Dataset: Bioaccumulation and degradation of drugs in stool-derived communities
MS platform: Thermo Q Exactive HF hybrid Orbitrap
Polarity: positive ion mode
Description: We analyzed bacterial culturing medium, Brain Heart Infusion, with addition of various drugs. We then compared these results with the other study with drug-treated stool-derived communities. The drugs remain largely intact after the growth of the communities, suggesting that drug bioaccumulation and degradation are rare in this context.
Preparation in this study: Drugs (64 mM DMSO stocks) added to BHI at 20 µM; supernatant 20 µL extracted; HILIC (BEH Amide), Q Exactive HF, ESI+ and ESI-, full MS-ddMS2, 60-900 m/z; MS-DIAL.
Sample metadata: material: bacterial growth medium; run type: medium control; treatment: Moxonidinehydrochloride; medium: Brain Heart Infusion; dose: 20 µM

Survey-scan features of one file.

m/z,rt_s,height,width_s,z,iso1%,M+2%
446.054,135,4.0e5,2,-,-,-
136.076,135,3.6e5,6,-,-,-
444.057,135,3.4e5,2,-,-,-
279.099,135,9.3e5,4,-,-,-
229.083,135,5.5e5,2,-,-,-
340.048,135,4.8e5,2,-,-,-
445.302,135,3.6e5,3,-,-,-
202.082,135,2.6e6,2,-,-,-
132.066,135,1.9e6,2,-,-,-
247.108,135,1.8e6,2,-,-,-
375.191,135,1.2e6,2,-,-,-
146.081,135,1.2e6,3,-,-,-
157.108,135,1.1e6,3,-,-,-
336.192,135,1.1e6,7,-,-,-
185.056,135,9.5e5,2,-,-,-
253.030,135,7.6e5,2,-,-,-
417.216,135,6.0e5,5,-,-,-
160.108,136,2.1e6,2,-,-,-
159.124,136,1.0e6,2,-,-,-
167.081,136,9.8e5,2,-,-,-
332.127,136,8.4e5,2,-,-,-
264.146,136,7.2e5,4,-,-,-
288.156,136,6.9e5,5,-,-,-
237.135,136,5.7e5,2,-,-,-
496.276,136,5.3e5,2,-,-,-
130.050,136,4.6e5,5,-,-,-
180.102,136,4.5e5,2,-,-,-
265.138,136,3.9e5,4,-,-,-
167.118,136,3.2e5,2,-,-,-
279.137,136,4.5e6,2,1,10,-
141.102,136,4.0e6,2,-,-,-
210.101,136,2.2e6,2,-,-,-
273.192,136,2.1e6,2,-,-,-
84.912,136,1.8e6,2,-,-,-
490.276,136,1.4e6,4,-,-,-
199.071,136,1.1e6,3,-,-,-
235.144,136,7.7e5,2,-,-,-
110.072,136,7.2e5,1,-,-,-
371.193,136,7.0e5,2,-,-,-
427.207,136,5.9e5,2,-,-,-
223.108,136,4.9e5,2,-,-,-
338.135,136,3.9e5,2,-,-,-
260.143,136,3.9e6,2,1,15,-
216.098,136,3.3e6,3,-,-,-
84.081,136,3.2e6,2,-,-,-
227.139,136,2.9e6,3,1,11,-
408.224,136,2.0e6,2,-,-,-
287.172,136,1.8e6,3,-,-,-
182.985,136,1.4e6,2,-,-,-
217.118,136,1.1e6,2,-,-,-
601.334,136,9.3e5,2,-,-,-
213.160,136,8.6e5,3,-,-,-
189.113,136,7.3e5,1,-,-,-
321.156,136,4.6e5,2,-,-,-
375.203,136,3.5e5,2,-,-,-
145.108,137,2.5e6,2,-,-,-
269.126,137,2.3e6,1,-,-,-
477.238,137,1.7e6,3,-,-,-
215.139,137,1.6e6,2,-,-,-
96.310,137,1.5e6,2,-,-,-
370.174,137,1.1e6,7,-,-,-
96.312,137,1.0e6,2,-,-,-
712.414,137,5.5e5,3,-,-,-
144.081,137,4.0e6,1,-,-,-
247.059,137,3.5e6,1,-,-,-
91.055,137,3.3e6,2,-,-,-
159.092,137,3.2e6,2,-,-,-
553.335,137,3.0e6,3,1,26,-
132.081,137,2.9e6,1,-,-,-
409.187,137,2.6e6,1,-,-,-
591.291,137,2.0e6,3,-,-,-
206.095,137,2.0e6,2,-,-,-
315.182,137,1.7e6,2,-,-,-
121.078,137,1.5e6,2,-,-,-
301.095,137,1.3e6,4,-,-,-
515.194,137,1.2e6,1,-,-,-
77.039,137,1.2e6,2,-,-,-
354.942,137,1.1e6,2,-,-,-
537.154,137,1.1e6,2,-,-,-
93.070,137,1.0e6,2,-,-,-
102.047,137,1.0e6,2,-,-,-
192.096,137,1.0e6,2,-,-,-
170.060,137,9.6e5,1,-,-,-
359.229,137,7.1e5,3,-,-,-
256.052,137,5.1e5,2,-,-,-
166.688,138,2.0e6,1,-,-,-
190.086,138,1.8e6,2,-,-,-
165.488,138,1.7e6,2,-,-,-
404.135,138,1.6e6,3,-,-,-
207.113,138,1.4e6,2,-,-,-
114.893,138,1.1e6,3,-,-,-
240.146,138,6.4e5,2,-,-,-
104.063,138,5.6e5,2,-,-,-
118.452,138,4.4e5,2,-,-,-
457.197,138,3.6e6,2,-,-,-
130.065,138,2.2e6,3,-,-,-
315.931,138,1.6e6,2,-,-,-
545.117,138,1.1e6,2,-,-,-
317.928,138,1.0e6,2,-,-,-
112.896,138,4.0e6,4,-,-,-
282.049,138,3.4e6,3,-,-,-
471.201,138,1.9e6,2,-,-,-
252.046,138,1.7e6,4,-,-,-
244.093,138,1.7e6,2,-,-,-
331.117,138,1.6e6,1,-,-,-
146.165,138,1.3e6,7,-,-,-
201.089,138,1.3e6,4,-,-,-
112.051,138,1.0e6,3,-,-,-
602.366,138,9.6e5,3,-,-,-
131.118,139,4.2e6,2,-,-,-
409.921,139,3.3e6,2,-,-,-
206.886,139,3.2e6,2,-,-,-
433.245,139,2.9e6,3,1,22,-
411.049,139,2.4e6,2,-,-,-
124.923,139,1.5e6,2,-,-,-
114.092,139,1.5e6,4,-,-,-
437.216,139,1.5e6,3,-,-,-
249.127,139,9.5e5,2,-,-,-
488.096,139,7.5e5,2,-,-,-
158.118,139,6.8e5,8,-,-,-
290.847,139,4.3e6,3,-,-,-
399.260,139,2.4e6,4,1,26,-
427.219,139,1.6e6,2,-,-,-
345.184,139,1.5e6,2,-,-,-
465.174,139,1.2e6,2,-,-,-
292.845,139,1.2e6,3,-,-,-
544.987,139,1.1e6,2,-,-,-
365.193,139,8.6e5,2,-,-,-
587.318,139,5.7e5,2,-,-,-
314.207,139,5.1e5,3,-,-,-
375.936,140,4.5e6,2,-,-,-
377.064,140,4.4e6,2,-,-,-
265.112,140,3.1e6,3,-,-,-
173.129,140,2.4e6,3,-,-,-
132.529,140,2.3e6,2,-,-,-
293.973,140,1.6e6,2,-,-,-
195.160,140,1.5e6,2,-,-,-
459.898,140,1.4e6,2,-,-,-
461.026,140,1.2e6,2,-,-,-
403.149,140,8.3e5,2,-,-,-
628.948,140,7.9e5,2,-,-,-
377.934,140,7.9e5,2,-,-,-
461.896,140,7.7e5,2,-,-,-
441.234,140,6.3e5,3,-,-,-
294.227,140,5.8e5,4,-,-,-
75.032,140,5.5e5,2,-,-,-
431.232,140,1.2e6,5,-,-,-
543.859,140,7.4e5,2,-,-,-
469.188,140,6.8e5,6,-,-,-
626.308,140,6.1e5,4,-,-,-
280.819,140,6.0e5,3,-,-,-
447.227,140,3.9e5,3,-,-,-
242.161,140,1.8e6,2,-,-,-
524.308,140,1.3e6,4,1,54,-
227.152,140,1.1e6,2,-,-,-
548.308,140,7.1e5,3,-,-,-
442.266,140,5.3e5,4,-,-,-
295.165,141,2.3e6,4,-,-,-
209.128,141,2.0e6,4,-,-,-
305.066,141,1.7e6,2,-,-,-
728.407,141,7.0e5,4,-,-,-
329.005,141,3.2e5,2,-,-,-
300.042,141,1.5e6,2,-,-,-
618.260,141,1.3e6,2,-,-,-
562.290,141,7.0e5,2,-,-,-
391.208,141,5.9e5,2,-,-,-
656.215,141,5.5e5,2,-,-,-
182.985,141,4.5e5,2,-,-,-
203.223,142,3.7e6,2,-,-,-
330.166,142,3.3e6,5,-,-,-
196.097,142,1.6e6,2,-,-,-
550.793,142,1.4e6,3,2,59,-
360.192,142,1.3e6,2,-,-,-
230.152,142,1.2e6,2,-,-,-
631.345,142,1.2e6,2,-,-,-
227.139,142,1.1e6,4,-,-,-
286.140,142,7.7e5,3,-,-,-
359.229,142,7.4e5,2,-,-,-
765.486,142,7.1e5,2,-,-,-
397.185,142,6.2e5,2,-,-,-
104.107,142,5.8e5,2,-,-,-
144.102,142,3.5e6,2,-,-,-
233.044,142,2.3e6,2,-,-,-
588.351,142,1.3e6,2,-,-,-
368.122,142,1.2e6,3,-,-,-
711.361,142,1.2e6,2,-,-,-
239.114,142,1.0e6,2,-,-,-
196.181,142,9.4e5,2,-,-,-
264.111,142,8.4e5,2,-,-,-
171.149,142,6.1e5,4,-,-,-
669.301,142,6.1e5,2,-,-,-
384.190,142,5.8e5,2,-,-,-
150.058,142,5.8e5,2,-,-,-
776.907,142,5.6e5,2,-,-,-
366.202,142,5.4e5,3,-,-,-
80.050,142,5.4e5,2,-,-,-
200.165,142,4.7e5,2,-,-,-
360.132,142,2.5e6,2,-,-,-
182.081,142,2.4e6,2,-,-,-
86.083,142,2.2e6,2,-,-,-
